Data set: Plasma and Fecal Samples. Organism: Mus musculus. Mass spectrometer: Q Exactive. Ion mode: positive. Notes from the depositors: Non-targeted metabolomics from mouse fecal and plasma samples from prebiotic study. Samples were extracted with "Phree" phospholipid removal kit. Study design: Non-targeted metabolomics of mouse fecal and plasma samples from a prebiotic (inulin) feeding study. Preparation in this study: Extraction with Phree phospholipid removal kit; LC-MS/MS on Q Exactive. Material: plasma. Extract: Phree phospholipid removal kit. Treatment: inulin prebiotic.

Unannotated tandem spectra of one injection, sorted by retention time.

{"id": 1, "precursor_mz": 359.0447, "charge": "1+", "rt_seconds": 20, "mz_array": [132.0035,134.0192,138.0528,146.0191,160.0349,178.9930,189.0616,199.9909,204.0246,226.0066,255.0329,257.0486,261.0463,269.0487,271.0650,281.0324,283.0282,287.0594,301.0387,315.0544,339.0385,359.0443], "intensity_array": [5,3,3,2,2,2,2,12,9,3,6,7,5,45,2,4,2,15,12,4,12,100]}

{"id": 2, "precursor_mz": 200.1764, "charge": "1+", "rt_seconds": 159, "mz_array": [84.0818,88.9690,90.9484,90.9772,105.0705,107.9510,114.9719,125.9615,126.0913,128.1074,128.9511,135.9457,146.9615,153.9562,154.0861,154.1226,155.1183,156.0660,158.9614,172.0973,176.9808,182.1177], "intensity_array": [3,21,7,21,7,8,10,9,3,3,100,30,61,16,9,3,5,3,37,3,22,4]}

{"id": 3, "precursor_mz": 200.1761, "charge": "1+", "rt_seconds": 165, "mz_array": [88.9691,90.9482,90.9773,105.0706,107.9510,114.9721,117.9353,125.9614,128.1074,128.9510,135.9456,146.9615,153.9562,154.0864,154.1232,155.1181,158.9617,172.1124,176.9699,176.9812,182.0819,182.1175], "intensity_array": [20,7,20,5,10,12,3,13,4,100,31,59,22,7,3,3,38,3,9,21,4,4]}

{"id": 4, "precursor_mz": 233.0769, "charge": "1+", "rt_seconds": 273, "mz_array": [84.9607,164.9319,215.0679,215.0896,233.0766], "intensity_array": [3,4,4,12,100]}

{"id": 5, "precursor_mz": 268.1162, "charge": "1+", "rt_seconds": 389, "mz_array": [77.9632,90.9773,92.0111,97.0627,136.0619,153.0523,154.0601,158.9645,207.9565,268.1155], "intensity_array": [4,100,4,4,52,35,18,22,3,4]}

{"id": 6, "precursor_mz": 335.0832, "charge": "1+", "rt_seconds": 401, "mz_array": [236.0144,253.0171,254.0250,271.0273,294.0439,308.0720,335.0827], "intensity_array": [3,99,54,4,3,50,100]}

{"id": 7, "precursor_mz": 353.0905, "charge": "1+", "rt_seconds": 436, "mz_array": [78.9063,80.9486,90.9774,151.8040,158.9649,235.2383,271.1708,311.8326,353.0898], "intensity_array": [22,60,100,22,41,23,26,36,96]}

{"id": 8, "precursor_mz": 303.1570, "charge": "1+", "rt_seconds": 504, "mz_array": [82.0235,88.0763,90.9773,220.9355,285.2976,303.1571], "intensity_array": [2,4,36,8,4,100]}

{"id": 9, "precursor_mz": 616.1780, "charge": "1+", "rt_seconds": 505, "mz_array": [88.9660,112.9288,149.0301,166.0044,176.0035,209.2687,292.8784,382.3431,387.1600,498.1520,557.1642,616.1779], "intensity_array": [2,2,2,3,2,2,2,2,2,13,52,100]}

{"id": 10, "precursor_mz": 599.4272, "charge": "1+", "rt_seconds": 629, "mz_array": [141.0547,169.0497,190.1229,202.1230,203.1069,204.1386,230.1178,232.1335,248.1283,258.1128,260.1282,276.1233,278.1390,294.1338,304.1181,322.1287,332.1868,340.1393,350.1966,378.1914,452.2649,508.3267], "intensity_array": [5,24,5,9,8,22,57,69,12,14,11,66,13,21,27,100,5,7,5,45,5,8]}

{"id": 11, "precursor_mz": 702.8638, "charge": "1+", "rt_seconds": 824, "mz_array": [90.9773,158.9643,226.9518,294.9389,362.9273,430.9143,634.4474,692.7715], "intensity_array": [31,42,100,7,23,5,4,2]}

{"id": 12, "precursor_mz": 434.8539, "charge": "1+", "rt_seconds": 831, "mz_array": [90.9773,220.9349,288.9225], "intensity_array": [100,78,32]}
